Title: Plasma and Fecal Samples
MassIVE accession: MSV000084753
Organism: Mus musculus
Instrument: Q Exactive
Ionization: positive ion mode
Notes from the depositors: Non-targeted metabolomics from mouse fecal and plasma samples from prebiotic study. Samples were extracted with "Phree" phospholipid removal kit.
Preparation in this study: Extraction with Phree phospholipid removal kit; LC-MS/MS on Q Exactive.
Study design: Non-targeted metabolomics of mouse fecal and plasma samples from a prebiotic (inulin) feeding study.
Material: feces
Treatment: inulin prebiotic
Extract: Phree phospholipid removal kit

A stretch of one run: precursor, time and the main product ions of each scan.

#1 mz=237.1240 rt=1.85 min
{175.1231: 100; 148.1122: 80; 237.1221: 62; 158.0965: 16; 90.9771: 13; 84.0813: 10; 120.0810: 10; 123.0557: 10; 94.0656: 10; 176.1074: 8; 219.1148: 6; 166.0865: 6; 177.1272: 4; 163.1233: 4; 146.0963: 3; 149.0597: 3; 82.0656: 3}

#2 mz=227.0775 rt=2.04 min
{90.9773: 100; 227.0809: 21; 167.0704: 17; 163.1119: 10; 158.9645: 10; 96.0062: 7; 209.1321: 7; 210.0530: 7; 84.0816: 6; 182.0572: 6; 209.0777: 5; 125.0712: 5; 107.0859: 5; 86.0971: 5; 121.1014: 4; 135.1170: 4; 121.0650: 4; 181.1341: 4; 191.1067: 4; 81.0706: 4; 95.0496: 4; 93.0704: 4; 163.0871: 4; 149.0596: 4; 167.1066: 4; 181.0981: 4; 107.0496: 4; 149.0965: 3; 110.0606: 3; 145.1015: 3; 109.0652: 3; 153.1275: 3; 95.0861: 3; 79.0549: 3; 181.0683: 3}

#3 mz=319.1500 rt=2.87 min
{277.1297: 100; 302.1248: 56; 259.1190: 22; 261.1309: 17; 114.0917: 12; 231.0765: 10; 160.0970: 8; 233.1399: 7; 284.1138: 6; 301.1150: 5; 273.1815: 5; 132.0445: 3}

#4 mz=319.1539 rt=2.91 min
{277.1296: 100; 319.1532: 73; 302.1248: 58; 259.1191: 22; 114.0917: 13; 231.0766: 10; 160.0970: 8; 233.1398: 7; 284.1136: 6; 273.1810: 6}

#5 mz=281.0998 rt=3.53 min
{281.1000: 100; 84.0815: 2; 263.1289: 2; 86.0970: 2; 263.1733: 2; 150.0553: 2; 235.1455: 2; 123.0531: 2; 116.0709: 1; 245.1158: 1; 95.0861: 1; 81.0706: 1; 167.0819: 1; 228.1311: 1; 107.0861: 1; 93.0705: 1; 122.0603: 1; 138.0916: 1; 263.0898: 1; 237.1605: 1; 167.1070: 1; 227.1072: 1; 121.0652: 1; 166.1344: 1; 157.1014: 1; 217.1227: 1; 91.0549: 1; 192.1100: 1; 79.0549: 1; 107.0496: 1; 215.1062: 1; 185.0967: 1; 105.0703: 1; 199.1121: 1; 168.0861: 1; 121.1016: 1}

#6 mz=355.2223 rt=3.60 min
{84.0814: 100; 82.0658: 80; 309.2173: 54; 291.2068: 44; 130.0866: 29; 98.0606: 15; 208.1335: 13; 274.1803: 11; 210.1492: 10; 255.0967: 9; 273.1074: 8; 228.1596: 6; 142.9389: 5; 337.0702: 5; 337.2067: 5; 240.1598: 4; 226.1438: 3; 116.0710: 3}

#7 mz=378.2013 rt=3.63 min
{334.1740: 100; 195.0743: 69; 378.2004: 59; 237.1211: 36; 98.0218: 4}

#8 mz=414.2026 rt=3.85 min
{414.2025: 100; 301.1523: 96; 370.1740: 74; 223.1055: 27; 188.0683: 24; 273.1233: 21; 267.1321: 12; 260.0917: 10; 138.0915: 8; 277.1185: 5; 116.0695: 5; 221.1270: 4; 177.1008: 3; 86.0957: 3}

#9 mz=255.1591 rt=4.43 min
{255.1580: 100; 219.1380: 76; 237.1484: 66; 201.1275: 58; 173.1326: 58; 135.0806: 46; 95.0861: 44; 209.1532: 42; 191.1430: 41; 81.0705: 37; 121.0651: 36; 167.1432: 36; 107.0859: 28; 183.1170: 28; 93.0704: 27; 131.0856: 27; 159.1168: 23; 149.1326: 21; 97.0653: 20; 79.0549: 18; 91.0548: 17; 119.0859: 16; 109.1016: 16; 117.0703: 16; 107.0496: 15; 125.0598: 14; 177.1273: 14; 113.0603: 13; 123.0807: 13; 109.0654: 13; 209.1284: 12; 83.0499: 12; 137.0599: 12; 153.0916: 12; 105.0702: 10; 111.0443: 10}

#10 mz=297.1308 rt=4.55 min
{297.1307: 100; 279.1571: 5; 244.1629: 4; 81.0705: 3; 170.1262: 3; 84.0815: 3; 95.0861: 3; 121.1014: 3; 251.1767: 3; 261.1494: 3; 93.0705: 3; 241.1088: 2; 134.1047: 2; 152.1153: 2; 109.1016: 2; 85.0653: 2; 133.1014: 2; 105.0703: 2; 243.1396: 2; 107.0860: 2; 235.1307: 2; 135.1167: 2; 279.2076: 2; 79.0548: 2; 215.1432: 2; 123.0806: 2; 119.0860: 2; 197.1651: 2; 199.1449: 2; 151.1120: 1; 97.0653: 1; 149.0962: 1; 154.1228: 1; 233.1549: 1; 182.0560: 1; 145.1016: 1}

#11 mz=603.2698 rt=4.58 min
{415.1643: 100; 245.0698: 70; 263.0803: 33; 227.0589: 14; 84.0815: 3}

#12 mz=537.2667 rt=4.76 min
{273.1075: 100; 291.1181: 57; 269.1361: 9; 479.2838: 8; 481.2388: 4}

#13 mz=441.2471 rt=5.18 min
{177.0548: 100; 441.2470: 82; 265.1548: 30; 145.0286: 27; 248.1283: 5; 241.1047: 4; 126.0222: 3; 117.0339: 3}

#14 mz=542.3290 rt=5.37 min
{498.3365: 100; 185.0983: 100; 127.0327: 56; 186.1062: 39; 126.0250: 8; 145.0432: 8; 542.3318: 8; 230.0959: 7; 421.2521: 5; 480.3251: 5; 150.0584: 3}

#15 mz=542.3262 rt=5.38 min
{498.3366: 100; 185.0984: 92; 127.0328: 51; 186.1062: 35; 145.0432: 8; 542.3315: 8; 230.0961: 7; 126.0250: 6; 421.2531: 6; 480.3272: 5; 150.0583: 4}

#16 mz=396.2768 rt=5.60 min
{263.0817: 100; 396.2731: 94; 309.0872: 76; 281.0923: 48; 378.1088: 12; 206.0840: 5}

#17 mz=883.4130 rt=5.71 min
{323.0916: 100; 617.2495: 40; 439.1867: 27; 422.1598: 21; 298.1075: 17; 256.0606: 16; 137.0599: 16; 315.1342: 16; 291.0655: 14; 201.0548: 14; 589.2562: 12; 250.1443: 9; 493.1973: 9; 267.1707: 5; 394.1659: 3}

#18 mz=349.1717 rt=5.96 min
{285.1211: 100; 171.0530: 43; 267.1106: 23; 317.1474: 6; 241.1317: 3; 331.1893: 3}

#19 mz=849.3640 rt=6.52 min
{177.0548: 100; 147.0443: 72; 439.1867: 68; 351.0864: 52; 673.3238: 33; 308.0684: 31; 325.1074: 27; 703.3351: 27; 422.1596: 24; 145.0286: 24; 235.1443: 17; 307.0970: 12; 527.2878: 11; 261.1234: 10; 265.1554: 10; 291.1357: 8; 115.0869: 7; 218.1175: 7; 413.2062: 6; 175.0395: 5; 293.0802: 5; 201.0547: 5; 849.3527: 5; 585.2200: 5; 98.0607: 5; 248.1280: 5; 589.2532: 4; 323.0919: 4; 149.0599: 4; 265.0855: 4; 119.0494: 4; 615.2295: 4; 117.0340: 3; 319.0604: 3}

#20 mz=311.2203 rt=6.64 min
{311.2193: 100; 293.2109: 17; 275.2008: 13; 81.0706: 9; 95.0861: 7; 107.0861: 7; 99.0810: 6; 93.0705: 6; 109.1017: 6; 139.1120: 6; 125.0965: 5; 83.0862: 4; 121.1016: 4; 133.1014: 4; 119.0859: 4; 149.0962: 4; 151.1119: 4; 159.1170: 3; 163.1118: 3; 257.1900: 3; 177.1276: 3; 97.1018: 3; 105.0703: 3; 95.0497: 3; 79.0550: 3; 135.1172: 3; 91.0549: 3; 247.1694: 3; 131.0861: 3; 145.1014: 3; 97.0655: 3; 147.1173: 3; 111.0808: 3; 149.1327: 2; 85.0654: 2; 173.1176: 2}

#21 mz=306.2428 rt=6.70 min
{306.2429: 100; 224.1246: 14; 215.1193: 12; 233.1300: 10; 274.2166: 10; 242.1352: 7; 206.1141: 5; 245.1395: 1; 197.1085: 1; 251.1402: 1; 150.0914: 1; 288.2323: 1; 178.0859: 1; 206.1537: 1; 254.1450: 1; 246.2221: 1; 236.1339: 1; 200.1143: 1; 206.1897: 1; 120.0810: 1; 187.1061: 1; 218.1247: 1; 81.0705: 1}

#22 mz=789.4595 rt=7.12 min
{301.2141: 100; 319.2246: 31; 429.2616: 16}

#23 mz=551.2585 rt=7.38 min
{453.2979: 100; 471.3086: 90}

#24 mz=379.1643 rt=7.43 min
{379.1626: 100; 266.0789: 76; 361.2852: 12; 238.0837: 5; 361.2371: 4; 361.1979: 4; 109.1013: 4; 95.0861: 3; 81.0705: 3; 343.2747: 3; 107.0858: 3; 343.2304: 2; 93.0705: 2; 105.0704: 2; 351.3008: 2}

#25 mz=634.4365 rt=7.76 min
{462.3217: 100; 444.3112: 28; 634.4337: 28; 426.3004: 6}

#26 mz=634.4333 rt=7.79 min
{462.3216: 100; 444.3110: 29; 634.4330: 24; 426.3003: 7}

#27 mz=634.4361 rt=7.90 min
{462.3219: 100; 634.4349: 19; 444.3115: 17; 426.3005: 3}

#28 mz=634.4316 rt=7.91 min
{462.3218: 100; 634.4334: 16; 444.3112: 16; 426.3001: 3}

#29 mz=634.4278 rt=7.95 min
{462.3220: 100; 634.4342: 17; 444.3115: 15}

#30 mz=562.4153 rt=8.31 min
{390.3005: 100; 562.4152: 16; 462.3218: 16; 372.2899: 12; 444.3110: 4}

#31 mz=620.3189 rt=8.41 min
{230.0426: 100; 620.3196: 83; 413.2665: 23; 448.3425: 6}

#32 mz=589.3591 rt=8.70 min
{589.3568: 100; 277.0895: 24; 497.3087: 16; 81.0706: 1; 115.0372: 1; 362.2786: 1; 571.3569: 1; 95.0862: 1}

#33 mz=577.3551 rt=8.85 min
{577.3560: 100; 277.0894: 26; 485.3087: 17; 115.0370: 1}

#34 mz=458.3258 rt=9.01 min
{458.3218: 100; 440.3172: 24; 103.0395: 23; 204.0868: 6; 126.0552: 6; 202.0712: 4; 138.0551: 4; 95.0861: 4; 166.0500: 4; 81.0706: 3; 422.3059: 3; 441.3001: 3; 109.1018: 3; 107.0859: 3; 149.0962: 2; 396.3282: 2; 147.1167: 2; 423.2823: 2; 161.1319: 2; 133.1009: 2; 84.0809: 2; 105.0697: 2; 93.0700: 2; 186.0749: 2; 168.0650: 2; 121.1012: 2; 145.1003: 2; 97.1011: 2; 159.1159: 2; 199.1464: 1; 206.1530: 1; 135.1162: 1; 123.0803: 1; 79.0545: 1; 135.0809: 1; 119.0855: 1}

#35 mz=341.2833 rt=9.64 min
{323.2734: 100; 341.2806: 69; 213.1639: 20; 95.0861: 16; 135.1169: 14; 227.1795: 14; 109.1016: 13; 81.0705: 13; 187.1482: 11; 159.1169: 11; 85.0654: 10; 121.1015: 10; 149.1326: 9; 107.0860: 8; 147.1169: 8; 241.1950: 8; 161.1327: 8; 215.1793: 7; 173.1325: 7; 133.1013: 6; 145.1013: 6; 201.1640: 6; 229.1953: 6; 199.1481: 6; 163.1483: 6; 93.0705: 5; 189.1639: 5; 267.2108: 5; 175.1482: 5; 83.0861: 5; 119.0860: 5; 123.1171: 5; 105.0704: 5; 131.0857: 4; 253.1953: 4; 185.1330: 4}

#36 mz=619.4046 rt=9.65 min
{619.4034: 100; 277.0894: 28; 527.3557: 17; 115.0369: 1}

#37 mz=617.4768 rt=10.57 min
{319.2244: 100; 617.4764: 91; 321.2400: 61; 599.4683: 4}

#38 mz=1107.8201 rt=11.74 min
{1107.8201: 100; 565.5006: 26; 564.4962: 14; 566.5034: 12; 89.0605: 1}

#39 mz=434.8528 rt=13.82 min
{90.9773: 100; 220.9347: 80; 288.9222: 37}
